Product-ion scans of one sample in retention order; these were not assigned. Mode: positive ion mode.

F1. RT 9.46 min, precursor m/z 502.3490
205.068;352,
226.950;1412,
227.954;347,
239.034;292,
239.247;301,
350.273;287,
362.931;292,
371.250;282,
405.239;305,
437.186;542,
438.188;440,
465.351;500,
481.356;380,
483.385;398,
499.298;393,
499.351;435,
499.394;320,
500.234;305,
500.282;426,
500.420;287,
500.523;583,
502.350;10000

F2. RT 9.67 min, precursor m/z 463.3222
109.099;2106,
207.210;2106,
214.260;1947,
217.879;1947,
219.101;2158,
226.962;2053,
242.280;3052,
271.171;2211,
312.337;2053,
328.811;2000,
343.059;2737,
394.218;2263,
417.302;2737,
420.349;2473,
432.987;2000,
444.237;2683,
445.362;2053,
446.064;2158,
460.779;2842,
461.178;2791,
461.336;3525,
463.317;10000

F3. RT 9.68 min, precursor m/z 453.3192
172.093;687,
182.129;756,
184.890;653,
198.106;653,
199.021;636,
207.087;756,
207.130;894,
215.108;636,
221.155;807,
228.265;756,
273.171;653,
313.880;687,
315.224;1426,
370.189;980,
375.289;636,
412.817;636,
413.195;1048,
414.197;670,
415.235;911,
451.186;807,
451.313;756,
453.318;10000

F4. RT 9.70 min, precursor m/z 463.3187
135.050;7047,
147.074;6721,
158.962;6882,
164.031;6228,
226.947;9835,
242.965;6063,
383.079;8032,
397.013;7701,
415.373;5902,
430.423;6063,
456.389;5736,
460.322;8032,
460.395;7378,
460.787;6390,
461.266;6882,
461.337;10000,
461.412;7701

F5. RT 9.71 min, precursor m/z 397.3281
126.983;392,
159.042;492,
164.815;346,
172.117;365,
173.116;337,
197.818;392,
213.009;401,
257.185;392,
273.254;474,
284.814;337,
297.728;374,
302.206;346,
302.262;410,
307.157;383,
313.174;702,
333.055;365,
359.224;392,
369.199;374,
373.699;365,
395.220;346,
395.361;574,
397.329;10000

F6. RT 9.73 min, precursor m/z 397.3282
98.922;529,
145.097;497,
175.149;456,
239.904;456,
269.177;456,
271.146;508,
284.139;643,
301.149;497,
310.115;549,
311.240;477,
327.241;591,
329.234;591,
353.221;466,
354.221;456,
355.191;580,
365.373;487,
379.326;466,
380.300;508,
382.327;477,
392.270;446,
393.134;508,
397.327;10000

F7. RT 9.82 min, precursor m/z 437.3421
107.083;1201,
119.083;1332,
135.114;2115,
149.101;1488,
179.150;1122,
187.153;1775,
220.937;1175,
221.162;1175,
233.187;2480,
235.170;2167,
235.198;1410,
247.200;1149,
252.872;1749,
263.178;1305,
273.238;1593,
287.238;1906,
315.233;1149,
379.326;1332,
401.338;1201,
421.365;1175,
428.832;1175,
437.342;10000

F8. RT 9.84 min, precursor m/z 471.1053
116.054;1775,
128.136;583,
172.114;2898,
173.118;2316,
200.952;527,
231.107;541,
248.099;652,
271.208;679,
311.273;513,
325.977;499,
329.209;541,
366.206;638,
388.839;624,
417.242;596,
423.358;541,
427.805;610,
468.360;555,
468.545;1678,
468.814;693,
469.359;610,
469.542;804,
471.104;10000

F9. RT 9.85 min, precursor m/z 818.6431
226.956;545,
301.168;586,
365.068;572,
371.163;545,
382.307;10000,
383.309;1063,
396.455;518,
415.974;558,
433.916;763,
457.309;558,
459.322;6187,
460.326;2888,
460.395;545,
461.331;668,
462.302;558,
463.330;845,
465.371;599,
477.218;586,
522.582;858,
569.306;599,
685.212;695,
815.717;558

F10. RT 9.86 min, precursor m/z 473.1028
116.051;1279,
132.985;802,
135.038;819,
146.932;665,
172.114;2678,
173.116;1194,
175.114;870,
177.162;939,
249.153;785,
268.018;648,
286.035;665,
288.020;802,
289.167;905,
341.230;751,
382.367;665,
422.306;682,
452.355;699,
453.303;922,
471.104;10000,
471.330;1587,
471.366;939,
473.102;6606

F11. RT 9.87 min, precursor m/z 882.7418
107.083;539,
172.115;578,
311.171;591,
362.930;732,
375.063;693,
430.907;616,
441.231;578,
441.371;5278,
442.372;3594,
443.373;1425,
444.393;565,
471.103;1168,
472.100;963,
473.096;2593,
474.113;796,
520.341;565,
522.594;10000,
523.602;3093,
524.598;681,
549.263;591,
677.590;873,
837.755;578

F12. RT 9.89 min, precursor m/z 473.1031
116.052;823,
118.047;461,
128.144;627,
150.042;432,
172.114;1970,
173.119;490,
200.955;421,
222.101;451,
226.946;549,
263.124;461,
269.026;421,
286.034;647,
294.010;421,
300.175;432,
303.110;441,
333.204;451,
424.121;461,
438.260;490,
471.105;10000,
471.331;1323,
471.411;745,
473.102;5757

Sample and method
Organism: Cyanobacteria
MS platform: maXis
Preparation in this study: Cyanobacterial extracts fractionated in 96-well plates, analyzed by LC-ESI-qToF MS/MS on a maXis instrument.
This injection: method: LC-ESI-qToF MS/MS, maXis
Project: Cyanobacteria
